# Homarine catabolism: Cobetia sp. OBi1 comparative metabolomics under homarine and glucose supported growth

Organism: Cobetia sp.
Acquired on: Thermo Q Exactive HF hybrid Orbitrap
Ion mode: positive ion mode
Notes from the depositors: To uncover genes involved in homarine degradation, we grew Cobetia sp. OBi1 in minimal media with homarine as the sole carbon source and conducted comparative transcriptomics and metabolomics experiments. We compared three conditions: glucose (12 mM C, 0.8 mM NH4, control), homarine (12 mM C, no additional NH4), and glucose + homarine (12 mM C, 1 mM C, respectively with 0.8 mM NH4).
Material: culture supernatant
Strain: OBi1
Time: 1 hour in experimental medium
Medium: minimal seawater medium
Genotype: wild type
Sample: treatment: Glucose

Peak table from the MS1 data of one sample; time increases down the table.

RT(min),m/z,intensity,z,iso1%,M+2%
13.70,134.967,2.4e4,-,-,-
13.72,276.976,4.9e4,-,-,-
13.73,184.949,5.8e4,-,-,-
13.73,396.925,2.0e4,-,-,-
13.73,90.056,1.7e4,-,-,-
13.75,270.148,3.1e4,-,-,-
13.75,136.076,1.9e4,-,-,-
13.76,102.092,1.0e5,-,-,-
13.76,257.092,6.7e4,-,-,-
13.76,310.045,2.3e4,-,-,-
13.78,106.053,2.7e4,-,-,-
13.79,84.064,1.3e5,-,-,-
13.79,96.045,9.0e4,-,-,-
13.79,310.959,4.0e4,-,-,-
13.79,338.924,3.4e4,-,-,-
13.81,297.898,2.3e4,-,-,-
13.82,191.010,2.7e4,-,-,-
13.86,285.964,1.8e4,-,-,-
13.87,137.983,1.3e5,-,-,-
13.87,73.077,1.2e5,-,-,-
13.90,75.101,1.2e5,-,-,-
13.90,367.972,4.6e4,-,-,-
13.90,323.057,3.4e4,-,-,-
13.92,218.975,5.1e4,-,-,-
13.92,93.045,2.6e4,-,-,-
13.92,135.024,2.4e4,-,-,-
13.92,217.077,2.1e4,-,-,-
13.92,827.946,1.9e4,-,-,-
13.92,241.004,1.8e4,-,-,-
13.93,252.977,9.3e4,-,-,-
13.93,366.910,4.0e4,-,-,-
13.93,220.916,3.2e4,-,-,-
13.93,250.018,2.2e4,-,-,-
13.95,481.904,2.7e4,-,-,-
13.97,96.045,8.7e4,-,-,-
13.97,478.010,6.1e4,-,-,-
13.97,707.998,6.0e4,-,-,-
13.97,822.992,2.5e4,-,-,-
13.97,595.000,2.1e4,-,-,-
13.98,363.016,8.3e4,-,-,-
13.98,593.004,7.8e4,-,-,-
13.98,244.024,6.2e4,-,-,-
13.98,230.995,5.3e4,-,-,-
13.98,450.888,2.9e4,-,-,-
13.98,465.926,2.5e4,-,-,-
14.00,712.953,3.9e4,-,-,-
14.00,202.997,2.7e4,-,-,-
14.00,93.045,2.1e4,-,-,-
14.01,260.002,1.1e5,1,8,-
14.01,597.959,5.5e4,-,-,-
14.01,186.055,3.4e4,-,-,-
14.01,596.898,2.7e4,-,-,-
14.01,407.936,1.8e4,-,-,-
14.03,482.966,4.4e4,-,-,-
14.03,301.048,2.6e4,-,-,-
14.03,235.951,2.3e4,-,-,-
14.03,487.921,2.1e4,-,-,-
14.03,602.915,2.0e4,-,-,-
14.04,71.061,1.3e5,-,-,-
14.06,144.077,7.8e4,-,-,-
14.06,179.010,3.0e4,-,-,-
14.06,306.004,2.3e4,-,-,-
14.06,372.927,2.0e4,-,-,-
14.06,486.859,2.0e4,-,-,-
14.09,338.924,4.3e4,-,-,-
14.09,292.942,3.9e4,-,-,-
14.09,158.913,3.4e4,-,-,-
14.09,333.969,3.3e4,-,-,-
14.09,412.892,2.5e4,-,-,-
14.09,166.015,2.3e4,-,-,-
14.09,240.906,2.2e4,-,-,-
14.11,262.888,1.4e5,-,-,-
14.11,257.933,5.6e4,-,-,-
14.11,278.862,3.7e4,-,-,-
14.11,310.959,3.6e4,-,-,-
14.11,381.038,3.3e4,-,-,-
14.11,297.898,2.6e4,-,-,-
14.11,417.847,2.2e4,-,-,-
14.11,285.964,1.9e4,-,-,-
14.13,382.837,3.1e4,-,-,-
14.13,322.947,2.0e4,-,-,-
14.14,183.965,9.0e4,-,-,-
14.14,84.058,3.2e4,-,-,-
14.14,284.870,2.4e4,-,-,-
14.14,354.051,2.0e4,-,-,-
14.16,298.163,5.0e4,-,-,-
14.17,180.895,3.3e4,-,-,-
14.17,420.878,1.9e4,-,-,-
14.19,240.957,6.1e4,-,-,-
14.19,224.979,3.6e4,-,-,-
14.19,92.071,2.9e4,-,-,-
14.19,284.197,2.3e4,-,-,-
14.19,223.945,2.1e4,-,-,-
14.20,239.923,3.4e4,-,-,-
14.22,284.164,5.0e4,-,-,-
14.22,231.044,2.8e4,-,-,-
14.22,498.855,1.8e4,-,-,-
14.24,234.077,4.9e4,-,-,-
14.24,204.913,2.6e4,-,-,-
14.24,299.155,2.1e4,-,-,-
14.25,281.983,1.8e4,-,-,-
14.27,73.077,1.1e5,-,-,-
14.27,81.045,8.5e4,-,-,-
14.27,139.059,3.7e4,-,-,-
14.27,157.074,2.1e4,-,-,-
14.29,106.053,2.6e4,-,-,-
14.32,277.062,3.7e4,-,-,-
14.32,153.077,1.8e4,-,-,-
14.36,272.970,1.1e5,-,-,-
14.38,62.983,1.1e5,-,-,-
14.38,375.117,1.8e4,-,-,-
14.40,341.104,4.0e4,-,-,-
14.40,302.115,2.6e4,-,-,-
14.41,382.877,2.0e4,-,-,-
14.41,224.946,1.9e4,-,-,-
14.43,135.077,2.3e4,-,-,-
14.43,215.089,2.1e4,-,-,-
14.44,86.061,1.2e5,-,-,-
14.46,71.061,1.3e5,-,-,-
14.47,73.077,1.1e5,-,-,-
14.49,469.939,2.1e4,-,-,-
14.52,351.938,1.9e4,-,-,-
14.54,401.887,2.4e4,-,-,-
14.57,93.022,7.5e4,-,-,-
14.58,313.997,5.0e4,-,-,-
14.58,261.121,1.8e4,-,-,-
14.60,118.087,1.3e5,-,-,-
14.60,104.108,2.6e4,-,-,-
14.62,75.101,1.4e5,-,-,-
14.62,73.077,1.1e5,-,-,-
14.62,89.108,3.2e4,-,-,-
14.67,339.265,3.2e4,-,-,-
14.68,62.983,1.2e5,-,-,-
14.68,60.067,4.4e4,-,-,-
14.68,151.097,1.8e4,-,-,-
14.78,62.983,1.3e5,-,-,-
14.79,474.894,3.1e4,-,-,-
14.81,241.110,2.0e4,-,-,-
14.83,211.170,1.7e4,-,-,-
14.86,75.101,1.3e5,-,-,-
14.86,402.884,1.8e4,-,-,-
14.94,118.087,1.4e5,-,-,-
14.94,400.888,6.3e4,-,-,-
14.97,62.983,1.3e5,-,-,-
15.05,180.109,3.1e4,-,-,-
15.08,75.101,1.3e5,-,-,-
15.09,143.082,1.0e5,-,-,-
15.09,74.061,9.8e4,-,-,-
15.09,141.074,9.3e4,-,-,-
15.09,96.045,9.0e4,-,-,-
15.09,115.965,3.3e4,-,-,-
15.09,154.098,2.2e4,-,-,-
15.09,156.077,1.7e4,-,-,-
15.11,93.045,2.6e4,-,-,-
15.14,62.983,1.2e5,-,-,-
15.14,138.103,2.0e4,-,-,-
15.16,126.103,2.2e4,-,-,-
15.17,143.082,1.3e5,-,-,-
15.17,97.077,1.3e5,-,-,-
15.17,141.074,1.2e5,-,-,-
15.17,128.082,2.0e4,-,-,-
15.17,137.082,1.9e4,-,-,-
15.17,167.093,1.7e4,-,-,-
15.21,95.061,1.1e5,-,-,-
15.22,84.064,1.4e5,-,-,-
15.24,104.037,1.8e4,-,-,-
15.27,86.061,9.8e4,-,-,-
15.29,165.071,2.0e4,-,-,-
15.30,75.101,1.3e5,-,-,-
15.32,87.056,7.1e4,-,-,-
15.33,244.933,2.9e4,-,-,-
15.37,140.071,2.0e4,-,-,-
15.38,396.917,4.0e4,-,-,-
15.41,84.064,1.4e5,-,-,-
15.43,75.101,1.4e5,-,-,-
15.51,75.101,1.4e5,-,-,-
15.56,96.045,1.0e5,-,-,-
15.57,118.087,1.3e5,-,-,-
15.57,86.061,9.5e4,-,-,-
15.72,97.065,1.8e4,-,-,-
15.73,118.087,1.3e5,-,-,-
15.73,97.077,9.6e4,-,-,-
15.84,262.092,2.5e4,-,-,-
15.86,118.087,1.3e5,-,-,-
15.86,97.077,1.2e5,-,-,-
15.86,113.108,1.1e5,-,-,-
15.94,76.076,2.8e4,-,-,-
16.00,130.098,1.8e4,-,-,-
16.04,118.087,1.2e5,-,-,-
16.05,187.127,1.8e4,-,-,-
16.13,137.984,1.1e5,-,-,-
16.18,85.052,5.1e4,-,-,-
16.18,107.061,3.7e4,-,-,-
16.18,137.057,3.5e4,-,-,-
16.18,86.097,3.4e4,-,-,-
16.18,126.078,2.6e4,-,-,-
16.18,97.051,2.3e4,-,-,-
16.20,75.101,1.4e5,-,-,-
16.20,80.050,1.1e5,-,-,-
16.20,96.056,7.9e4,-,-,-
